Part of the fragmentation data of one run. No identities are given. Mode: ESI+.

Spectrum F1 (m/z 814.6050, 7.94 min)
- large (above 10% of base peak): 756.5422	814.6025	756.5539	814.6146	756.5695	756.5267	756.5150	756.5850

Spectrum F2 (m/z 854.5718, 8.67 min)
- large (above 10% of base peak): 854.5708	854.5790	854.5626	577.5202	837.5365	577.5032	577.5338	837.5201

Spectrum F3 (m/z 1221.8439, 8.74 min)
- large (above 10% of base peak): 1221.8422	1221.8323	829.5326	829.5448	829.5529	829.5610	828.5521	830.5421	806.5838	807.5873	830.5298	1202.0055

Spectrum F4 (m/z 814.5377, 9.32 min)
- large (above 10% of base peak): 814.5326	814.5447	756.6033

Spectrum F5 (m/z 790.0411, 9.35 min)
- large (above 10% of base peak): 790.0408	790.0527	732.5424	732.5309	732.5577	732.5692

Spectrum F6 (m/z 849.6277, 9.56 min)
- large (above 10% of base peak): 758.5633	849.6255	791.5751	849.6379	791.5870	791.5552	791.5632	758.5438	758.5360

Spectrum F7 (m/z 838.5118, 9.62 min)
- large (above 10% of base peak): 838.5096	838.5015	838.5219	778.4602	808.0695	779.4973	780.5983	807.5876	835.9137

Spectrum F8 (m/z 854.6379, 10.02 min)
- large (above 10% of base peak): 854.6437	796.5627	796.5787	796.5867	796.6027	796.5548	796.5269

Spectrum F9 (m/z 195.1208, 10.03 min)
- large (above 10% of base peak): 195.1212	195.1173	89.0631	133.0830	153.0722	177.0931
- small (below 10%): 63.0473	65.0429	121.0725

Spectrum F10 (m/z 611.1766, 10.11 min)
- large (above 10% of base peak): 611.1829	611.1689	611.1758
- small (below 10%): 609.2702	73.0489	143.8699

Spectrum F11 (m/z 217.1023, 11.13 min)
- large (above 10% of base peak): 217.1039	158.0132	158.0079	158.0186	111.1173	98.9814	199.1685	98.9744	158.0026	175.9783
- small (below 10%): 54.9938

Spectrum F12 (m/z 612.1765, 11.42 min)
- large (above 10% of base peak): 612.1765
- small (below 10%): 221.0903	266.9929	357.0709	357.1136	363.9249	417.0417

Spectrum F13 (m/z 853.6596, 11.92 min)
- large (above 10% of base peak): 795.6062	795.5863	795.6222	853.6530	853.6653	795.6381	813.6046	813.6207

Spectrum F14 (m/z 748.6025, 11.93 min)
- large (above 10% of base peak): 748.5999
- small (below 10%): 184.0705

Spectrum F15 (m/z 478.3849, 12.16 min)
- large (above 10% of base peak): 478.3782	478.3875	88.1136	88.1109

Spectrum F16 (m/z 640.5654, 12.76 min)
- large (above 10% of base peak): 640.5646	156.1110

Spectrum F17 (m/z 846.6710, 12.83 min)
- large (above 10% of base peak): 846.6643	846.6725	788.6137	788.6018	788.6375	788.5859	788.6574	788.5621
- small (below 10%): 844.0558

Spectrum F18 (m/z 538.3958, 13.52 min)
- large (above 10% of base peak): 538.3994	283.0457	521.1254	521.1448

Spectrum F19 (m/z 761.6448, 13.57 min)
- large (above 10% of base peak): 761.6536	761.6380
- small (below 10%): 184.0705

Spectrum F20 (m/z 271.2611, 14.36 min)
- large (above 10% of base peak): 271.2642
- small (below 10%): 55.0541

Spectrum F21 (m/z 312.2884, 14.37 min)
- large (above 10% of base peak): 312.2863	263.2336	295.2644	263.2267	295.2596
- small (below 10%): 245.2143	245.2276	263.2382	295.2523	199.1703	252.1277	270.1415

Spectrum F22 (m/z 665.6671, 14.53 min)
- large (above 10% of base peak): 665.6635	665.6744	59.0633	630.5110

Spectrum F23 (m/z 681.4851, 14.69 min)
- large (above 10% of base peak): 681.6005	681.5894	681.6079	681.5673	681.6153	681.5784	681.6632	681.6226	681.4825	681.5489	681.6522	681.6374	681.4899	681.5046	681.6743	681.6964

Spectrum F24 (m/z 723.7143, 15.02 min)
- large (above 10% of base peak): 723.7029	723.6953	723.7181	723.6839	723.7257	723.6079	723.7371	723.6269	723.6459	723.5927	723.6383	723.4939	723.6155	723.4597	723.4407

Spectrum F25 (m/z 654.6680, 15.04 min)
- large (above 10% of base peak): 654.6596	654.6704	636.6663	637.2975	637.3260
- small (below 10%): 636.6520

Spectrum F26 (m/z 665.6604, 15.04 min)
- large (above 10% of base peak): 665.6700	665.6517	665.6590	647.6472	647.6400	647.6580	647.6652	647.6220	647.6760

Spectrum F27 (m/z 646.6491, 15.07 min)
- large (above 10% of base peak): 646.6448	646.6340	646.6556	646.6269	646.6700	646.4724	646.5622	646.5801
- small (below 10%): 646.4544	646.4832	646.4904	646.3970	646.5191

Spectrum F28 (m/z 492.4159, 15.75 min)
- large (above 10% of base peak): 492.4156	102.1303	102.1332
- small (below 10%): 60.0718	88.1079

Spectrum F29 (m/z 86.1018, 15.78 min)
- large (above 10% of base peak): 86.0987	86.1013	86.1039	58.0676
- small (below 10%): 57.0632	57.0568	69.0664	71.0710

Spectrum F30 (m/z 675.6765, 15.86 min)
- large (above 10% of base peak): 675.6851	675.6741	369.3539	369.3484	369.3620	369.3349

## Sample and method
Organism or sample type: Homo sapiens
Preparation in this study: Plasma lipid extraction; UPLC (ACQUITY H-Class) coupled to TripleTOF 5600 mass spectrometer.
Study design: Plasma lipidomics of women with cervical intraepithelial neoplasia grades 1 and 2/3, cervical cancer, and healthy controls. The study asks how plasma lipids change along progression from normal to precancer to cancer.
Run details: clinical group: cervical cancer; material: plasma
Title: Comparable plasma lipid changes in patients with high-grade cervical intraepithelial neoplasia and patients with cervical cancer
